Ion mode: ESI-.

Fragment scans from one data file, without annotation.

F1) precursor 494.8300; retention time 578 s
moz = np.array([236.8590,334.8276,59.0119,156.9849])
relInt = np.array([100.0,26.6,9.9,9.9])

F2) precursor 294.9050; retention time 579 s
moz = np.array([59.0110])
relInt = np.array([100.0])

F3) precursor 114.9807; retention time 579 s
moz = np.array([59.0141])
relInt = np.array([100.0])

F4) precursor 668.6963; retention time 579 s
moz = np.array([374.7652,472.7389,514.6614,311.1559])
relInt = np.array([100.0,32.9,32.9,28.8])

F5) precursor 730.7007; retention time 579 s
moz = np.array([434.8091,472.7390,570.7222,156.9853,278.9189,472.7177,532.7696,192.9442,432.8774,476.7620,544.6815])
relInt = np.array([100.0,74.5,50.0,24.5,24.5,24.5,24.5,21.4,21.4,21.4,21.4])

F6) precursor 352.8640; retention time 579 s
moz = np.array([59.0138,156.9909])
relInt = np.array([100.0,7.8])

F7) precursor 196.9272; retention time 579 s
moz = np.array([59.0120,119.0133])
relInt = np.array([100.0,5.7])

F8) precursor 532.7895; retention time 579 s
moz = np.array([141.0108,236.8508,334.8334,238.8566,336.8363,390.7501,292.8135,328.8300,390.8056,114.9753,372.7956])
relInt = np.array([100.0,80.3,80.3,40.2,40.2,40.2,19.7,19.7,19.7,17.2,17.2])

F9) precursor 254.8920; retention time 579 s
moz = np.array([59.0120])
relInt = np.array([100.0])

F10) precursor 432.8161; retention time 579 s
moz = np.array([236.8595,59.0098,270.8402,207.0994])
relInt = np.array([100.0,41.0,13.5,11.8])

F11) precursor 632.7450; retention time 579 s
moz = np.array([374.7654,472.7329,376.9032,156.9924,238.8504,336.8213,392.7917,141.0127,278.9142,336.8162,446.6909,464.7533,161.1791,352.9379,410.7522,476.5323])
relInt = np.array([100.0,41.2,24.7,16.6,16.6,16.6,16.6,8.1,8.1,8.1,8.1,8.1,7.1,7.1,7.1,7.1])

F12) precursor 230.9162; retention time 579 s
moz = np.array([59.0155,42.0012,59.0112,171.1397,88.0410,67.0320,209.0003])
relInt = np.array([100.0,67.1,67.1,67.1,32.9,28.8,28.8])

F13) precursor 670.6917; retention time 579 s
moz = np.array([430.7317,430.7142,472.7177,510.7097,161.9692])
relInt = np.array([100.0,49.0,49.0,49.0,42.8])

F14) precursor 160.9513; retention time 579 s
moz = np.array([60.9909,59.0109,72.9664])
relInt = np.array([100.0,45.6,14.3])

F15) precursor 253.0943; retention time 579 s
moz = np.array([59.0109])
relInt = np.array([100.0])

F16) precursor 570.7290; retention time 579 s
moz = np.array([374.7685,116.9535,446.7179,335.1142,410.7498,528.3781])
relInt = np.array([100.0,19.7,19.7,17.2,17.2,17.2])

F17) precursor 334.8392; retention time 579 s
moz = np.array([236.8647,59.0138,87.0087,291.0937,79.0190,131.0698,153.0377,234.8952,254.8323])
relInt = np.array([100.0,80.3,19.7,19.7,16.4,16.4,16.4,16.4,16.4])

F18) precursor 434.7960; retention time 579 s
moz = np.array([236.8551,59.0130,238.8523,141.0159])
relInt = np.array([100.0,14.0,10.5,6.8])

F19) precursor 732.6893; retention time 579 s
moz = np.array([528.7164,430.7549,474.7484,546.6840,392.8612,472.7451,528.7067,546.6642,564.7217,570.7390,626.6737,336.8625,590.7404])
relInt = np.array([100.0,67.1,67.1,67.1,32.9,32.9,32.9,32.9,32.9,32.9,32.9,28.8,28.8])

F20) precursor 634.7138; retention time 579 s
moz = np.array([430.7288,430.7462,472.7451,474.7392,376.7697,374.7545,528.7196,141.0127,270.3374,394.9022,496.6978,116.9561,258.9760,340.9304,392.9446,459.9355,508.7363,590.7780])
relInt = np.array([100.0,57.8,46.4,46.4,34.6,23.2,23.2,11.4,11.4,11.4,11.4,10.0,10.0,10.0,10.0,10.0,10.0,10.0])

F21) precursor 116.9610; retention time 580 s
moz = np.array([59.0120,60.9920,55.0156,77.9541])
relInt = np.array([100.0,80.3,17.2,17.2])

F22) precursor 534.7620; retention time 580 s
moz = np.array([374.7708,236.8510,334.8339,366.7582,236.8446,292.8162,119.1543,303.8149])
relInt = np.array([100.0,22.4,22.4,22.4,11.0,11.0,9.6,9.6])

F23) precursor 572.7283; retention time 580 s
moz = np.array([376.7639,278.9185,376.9000,156.9851,236.8551,430.7166,350.8557])
relInt = np.array([100.0,67.1,67.1,32.9,32.9,32.9,28.8])

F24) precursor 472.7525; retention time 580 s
moz = np.array([236.8604,220.8948,374.7744,196.1423,276.8381])
relInt = np.array([100.0,50.0,50.0,21.4,21.4])

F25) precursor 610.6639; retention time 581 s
moz = np.array([512.6792,370.9364,370.9500,504.7460,118.9566,231.0586])
relInt = np.array([100.0,19.7,19.7,19.7,17.2,17.2])

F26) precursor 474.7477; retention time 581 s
moz = np.array([141.0164,236.8623,278.9286,374.7739,238.8530,60.9945,218.0926,254.0979,336.7986])
relInt = np.array([100.0,100.0,50.0,50.0,24.5,21.4,21.4,21.4,21.4])

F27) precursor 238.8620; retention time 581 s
moz = np.array([59.0129,223.0296,89.0255,74.9900,71.0129,91.0209])
relInt = np.array([100.0,47.7,16.5,14.7,13.3,10.4])

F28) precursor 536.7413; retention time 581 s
moz = np.array([374.7762,376.7725,278.9259,430.7549,141.0110,142.9721,236.8683,278.9118,294.8195,412.7507,101.9888,160.9352,357.0140,514.6648])
relInt = np.array([100.0,46.7,34.8,23.3,11.4,11.4,11.4,11.4,11.4,11.4,10.0,10.0,10.0,10.0])

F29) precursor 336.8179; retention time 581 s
moz = np.array([59.0119,141.0142,236.8615])
relInt = np.array([100.0,18.0,14.2])

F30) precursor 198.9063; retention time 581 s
moz = np.array([61.9870,59.0145,42.9982,116.9507,60.9892,121.0122,72.9597,99.9270,97.0007])
relInt = np.array([100.0,76.0,18.8,18.8,12.5,12.5,6.2,6.2,5.2])

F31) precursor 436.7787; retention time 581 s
moz = np.array([236.8551,59.0119,238.8588,141.0092,99.0043])
relInt = np.array([100.0,13.3,11.7,7.1,4.6])

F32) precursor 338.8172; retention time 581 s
moz = np.array([59.0131,99.0058,87.0064,141.0144,44.9977,71.0118,85.0272,85.0324,236.8575])
relInt = np.array([100.0,18.5,13.8,9.3,4.5,4.5,4.5,4.5,4.5])

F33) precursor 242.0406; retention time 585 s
moz = np.array([78.9558,61.9855,171.0018,152.9909,168.0025,96.9643])
relInt = np.array([100.0,21.0,17.6,15.0,8.3,7.2])

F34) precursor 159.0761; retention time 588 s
moz = np.array([59.0120,60.9909])
relInt = np.array([100.0,18.9])

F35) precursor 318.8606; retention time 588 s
moz = np.array([82.9749,220.8868,71.0104,82.9736,156.9664,141.1230,203.0840])
relInt = np.array([100.0,100.0,49.0,49.0,49.0,42.8,42.8])

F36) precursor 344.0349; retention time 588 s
moz = np.array([150.0410,284.2630,61.9843,133.0140])
relInt = np.array([100.0,65.2,37.1,13.8])

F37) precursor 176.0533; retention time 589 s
moz = np.array([59.0109,74.0176,74.0321,41.9954,112.0397])
relInt = np.array([100.0,32.9,32.9,28.8,28.8])

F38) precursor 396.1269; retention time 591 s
moz = np.array([275.0985,146.0788,309.0952,277.1197,217.1172,74.0019,128.0119,145.0378,309.0780])
relInt = np.array([100.0,88.8,42.1,33.8,14.0,6.9,6.9,6.9,6.9])

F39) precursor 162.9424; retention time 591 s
moz = np.array([61.9886])
relInt = np.array([100.0])

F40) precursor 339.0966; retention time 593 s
moz = np.array([59.0109,89.0215,119.0318,71.0106,113.0205,141.0143,101.0220,87.0063,75.0058,111.0041,83.0108,57.0328,85.0272,95.0096,99.0448,123.0044])
relInt = np.array([100.0,40.0,30.3,24.6,17.5,17.2,15.0,11.1,10.4,8.7,7.7,7.3,4.9,4.9,4.9,4.9])

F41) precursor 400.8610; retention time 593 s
moz = np.array([59.0155,204.9031,135.0285,302.8990,61.9847,124.0136,220.8799,236.8731,127.0743,197.0785,232.9252,285.0803])
relInt = np.array([100.0,30.8,23.3,15.1,7.6,7.6,7.6,7.6,6.3,6.3,6.3,6.3])

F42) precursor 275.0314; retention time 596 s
moz = np.array([141.0142,57.9743,82.0255,99.0392,140.9976,111.0143])
relInt = np.array([100.0,40.3,13.3,13.3,13.3,11.6])

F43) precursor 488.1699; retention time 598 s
moz = np.array([134.0451])
relInt = np.array([100.0])

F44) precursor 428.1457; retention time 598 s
moz = np.array([134.0452])
relInt = np.array([100.0])

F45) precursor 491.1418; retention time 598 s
moz = np.array([61.9854,60.9887])
relInt = np.array([100.0,5.6])

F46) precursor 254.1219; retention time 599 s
moz = np.array([131.0793,173.1050,59.0151,156.0636,173.0920,116.9727])
relInt = np.array([100.0,11.8,5.8,5.8,5.8,5.1])

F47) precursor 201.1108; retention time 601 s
moz = np.array([59.0119])
relInt = np.array([100.0])

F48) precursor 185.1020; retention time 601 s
moz = np.array([56.9904,53.0040,115.0731])
relInt = np.array([100.0,87.5,87.5])

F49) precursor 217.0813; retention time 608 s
moz = np.array([59.0108,145.0614,127.0517,61.9876,125.0700,156.9817])
relInt = np.array([100.0,13.4,7.2,6.5,6.5,6.5])

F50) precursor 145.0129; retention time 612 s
moz = np.array([56.9925,60.9898,41.0022])
relInt = np.array([100.0,16.5,6.4])

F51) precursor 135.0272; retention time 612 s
moz = np.array([75.0058,76.9662,92.0234,93.0302,59.0097,107.0487,44.9976])
relInt = np.array([100.0,20.2,20.2,17.8,11.6,11.6,7.0])

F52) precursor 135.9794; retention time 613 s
moz = np.array([78.9581,76.0127])
relInt = np.array([100.0,16.4])

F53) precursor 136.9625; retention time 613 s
moz = np.array([78.9570,41.9973,76.9638,93.0479,67.0168])
relInt = np.array([100.0,12.6,12.6,12.6,5.3])

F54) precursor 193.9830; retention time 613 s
moz = np.array([78.9558,136.9638,135.9820])
relInt = np.array([100.0,16.7,6.9])

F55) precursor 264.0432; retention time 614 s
moz = np.array([178.0465,151.0138,179.0551,59.0088,61.9855,122.0324,79.9512,118.0238,124.0118,193.0710,204.0001,221.0298,79.9500,178.0184])
relInt = np.array([100.0,52.0,38.4,18.6,18.6,13.6,9.0,9.0,9.0,9.0,9.0,9.0,4.5,4.5])

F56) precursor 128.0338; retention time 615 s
moz = np.array([45.9894,65.9950])
relInt = np.array([100.0,100.0])

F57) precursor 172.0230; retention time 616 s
moz = np.array([57.0339,101.0206,41.0121,73.0275,57.0264,83.0555,136.9325,45.9932])
relInt = np.array([100.0,100.0,75.5,49.0,24.5,24.5,24.5,20.4])

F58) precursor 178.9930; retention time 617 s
moz = np.array([59.0108,76.9698,84.9908,116.9619,149.0918])
relInt = np.array([100.0,6.1,6.1,6.1,6.1])

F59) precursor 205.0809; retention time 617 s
moz = np.array([59.0118,74.0222,82.9710,87.0519,59.9815,131.0405])
relInt = np.array([100.0,49.2,28.5,22.8,14.7,7.6])

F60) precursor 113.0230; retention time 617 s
moz = np.array([67.0179,41.0049,51.0209,69.0337,43.0181,51.0189])
relInt = np.array([100.0,30.8,30.8,30.8,20.0,10.0])
